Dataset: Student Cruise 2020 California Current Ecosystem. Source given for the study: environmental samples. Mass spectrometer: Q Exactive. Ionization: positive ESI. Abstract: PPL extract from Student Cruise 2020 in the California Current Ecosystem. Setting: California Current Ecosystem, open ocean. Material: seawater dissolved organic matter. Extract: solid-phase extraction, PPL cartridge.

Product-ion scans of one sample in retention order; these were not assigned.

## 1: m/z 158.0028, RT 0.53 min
#mz, Abund
78.9977, 181
97.0081, 552
106.9923, 812
111.9687, 60
125.0027, 999

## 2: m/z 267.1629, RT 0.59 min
#mz, Abund
113.0001, 117
164.9200, 999
203.1066, 44
267.1631, 103

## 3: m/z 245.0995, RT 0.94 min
#mz, Abund
81.0340, 12
83.0493, 12
84.0450, 28
84.0810, 10
85.0286, 13
86.0602, 9
93.0700, 13
95.0494, 11
97.0285, 15
98.0601, 13
102.0555, 30
109.0645, 10
110.0600, 12
111.0445, 25
111.0916, 12
114.0548, 18
116.0708, 22
121.0646, 9
125.0597, 11
125.0705, 10
126.0555, 24
138.0544, 20
140.0702, 11
144.0648, 20
146.0807, 11
149.0590, 11
153.0539, 10
167.0690, 10
168.0651, 14
176.0912, 12
177.0951, 22
185.0923, 24
203.1025, 9
227.1020, 14
227.1383, 9
245.0982, 999

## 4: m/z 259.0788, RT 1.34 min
#mz, Abund
83.0497, 33
84.0448, 39
86.0605, 35
86.0969, 31
93.0703, 23
95.0494, 24
97.0653, 15
98.0605, 22
100.0763, 20
102.0554, 23
110.0604, 34
111.0450, 45
114.0550, 14
121.0648, 24
123.0806, 16
125.0600, 24
125.0703, 14
126.0556, 17
128.0710, 50
130.0865, 34
133.0647, 16
137.0595, 19
138.0551, 24
139.0758, 16
146.0813, 32
149.0601, 15
153.0547, 18
181.0979, 23
185.0937, 33
197.1291, 17
199.0587, 20
199.1085, 47
215.0824, 14
227.0520, 20
241.1188, 42
259.0790, 999

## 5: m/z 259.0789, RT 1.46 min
#mz, Abund
81.0342, 22
82.0658, 24
84.0449, 37
86.0606, 29
86.0969, 21
87.0447, 24
93.0705, 19
97.0290, 21
98.0604, 32
109.0652, 22
110.0605, 58
111.0444, 41
114.0554, 30
121.0652, 27
125.0600, 19
125.0707, 19
126.0553, 27
128.0708, 31
130.0866, 42
138.0549, 26
139.0756, 24
140.0710, 24
141.0544, 20
151.0754, 22
152.0708, 40
153.0549, 19
169.0982, 20
179.0706, 24
182.0815, 24
185.0917, 64
199.1096, 42
200.0923, 33
217.1187, 19
227.1042, 29
241.1193, 45
259.0789, 999

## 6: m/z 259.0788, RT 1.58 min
#mz, Abund
83.0497, 12
84.0449, 21
86.0969, 13
93.0704, 19
95.0499, 16
95.0859, 14
98.0603, 13
102.0556, 18
110.0605, 27
111.0445, 22
116.0709, 14
121.0651, 16
125.0603, 20
125.0712, 14
126.0556, 13
128.0710, 30
130.0864, 29
137.0598, 15
138.0552, 15
139.0758, 13
149.0599, 18
152.0707, 17
153.0548, 19
162.0763, 12
163.0760, 18
170.0811, 18
181.0977, 11
182.0809, 14
185.0945, 29
199.1091, 30
209.0941, 13
227.0532, 14
227.1044, 14
241.1211, 28
242.1027, 14
259.0792, 999

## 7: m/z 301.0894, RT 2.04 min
#mz, Abund
79.0549, 25
83.0498, 35
84.0813, 18
91.0549, 23
95.0860, 27
98.0604, 18
105.0704, 33
107.0860, 22
109.0653, 27
111.0443, 37
119.0862, 28
123.0805, 53
124.0762, 22
125.0236, 20
125.0600, 20
129.0707, 18
133.0650, 30
133.1018, 21
135.0809, 18
139.0393, 46
140.0709, 18
147.0813, 25
151.0759, 36
163.0759, 18
165.0913, 18
167.0324, 20
171.0835, 39
175.0762, 33
193.0861, 20
222.1129, 22
240.1241, 26
241.1196, 21
283.1294, 47
283.1671, 28
284.1113, 44
301.0900, 999

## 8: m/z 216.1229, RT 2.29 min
#mz, Abund
81.0340, 44
83.0498, 56
84.0448, 50
85.0653, 71
96.0812, 47
97.0653, 83
98.0605, 999
100.0761, 45
110.0604, 66
111.0442, 43
112.0760, 63
113.0600, 363
124.0758, 249
125.0599, 304
139.0753, 71
140.0705, 705
142.0863, 252
156.0657, 87
156.1019, 416
157.0863, 57
166.0863, 223
172.0968, 129
173.1072, 103
184.0967, 198
198.1118, 43

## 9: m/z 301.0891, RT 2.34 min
#mz, Abund
81.0706, 24
83.0499, 61
84.0449, 24
84.0815, 32
86.0972, 35
89.0603, 34
91.0549, 29
95.0499, 33
97.0655, 24
98.0605, 25
105.0705, 35
107.0861, 32
109.0653, 24
111.0445, 51
119.0859, 38
123.0805, 58
125.0601, 25
133.0654, 26
147.0802, 37
149.0601, 25
151.0757, 30
155.0343, 28
163.0761, 23
165.0914, 22
166.0496, 57
171.0837, 29
175.0761, 31
191.0706, 22
193.0856, 26
209.0933, 31
241.1203, 32
266.1046, 28
269.1130, 43
283.1343, 30
284.1123, 49
301.0899, 999

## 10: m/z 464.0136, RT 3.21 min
#mz, Abund
162.1025, 97
175.0324, 71
189.0480, 216
190.0560, 380
191.0638, 187
198.1027, 40
199.1107, 49
208.1083, 161
217.0433, 87
218.0511, 379
219.0585, 75
221.1157, 98
232.0900, 304
246.0458, 70
247.0526, 53
258.1241, 129
260.0852, 999
276.0806, 150
278.0720, 79
286.1180, 108
290.0958, 76
291.1037, 169
318.0891, 41
319.0983, 136
344.9553, 150
446.0030, 155

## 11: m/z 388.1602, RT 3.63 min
#mz, Abund
84.0449, 162
86.0970, 523
89.0602, 999
133.0860, 687
144.0656, 386
161.0921, 402
177.1128, 160
199.1804, 203
201.0910, 185
215.1071, 199
219.1011, 184
233.0804, 230
243.1009, 157
245.1167, 160
247.0964, 288
261.1128, 260
275.0918, 295
279.1227, 165
289.1075, 414
289.1436, 205
293.1025, 317
303.0868, 165
307.0812, 181
307.1181, 528
311.1136, 182
317.1021, 265
321.0979, 238
325.1286, 374
335.1128, 579
335.1494, 223
339.1089, 207
353.0854, 207
353.1234, 924
353.1607, 235
371.1343, 377
371.2274, 270

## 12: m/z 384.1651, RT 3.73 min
#mz, Abund
99.0445, 340
111.0443, 199
113.0600, 160
115.0395, 207
125.0599, 169
127.0399, 165
131.0339, 198
139.0392, 285
167.0700, 161
179.0342, 211
201.0906, 163
209.0797, 237
215.1063, 210
243.1015, 280
257.1176, 243
261.1120, 165
271.0971, 166
285.1130, 313
289.1084, 175
303.1232, 510
306.0983, 173
321.0973, 201
321.1349, 383
331.1180, 541
331.1549, 211
334.0936, 190
335.1187, 233
348.1459, 197
349.0911, 191
349.1293, 999
349.1650, 200
352.0985, 173
352.1411, 175
366.1107, 202
366.1558, 323
367.1402, 996
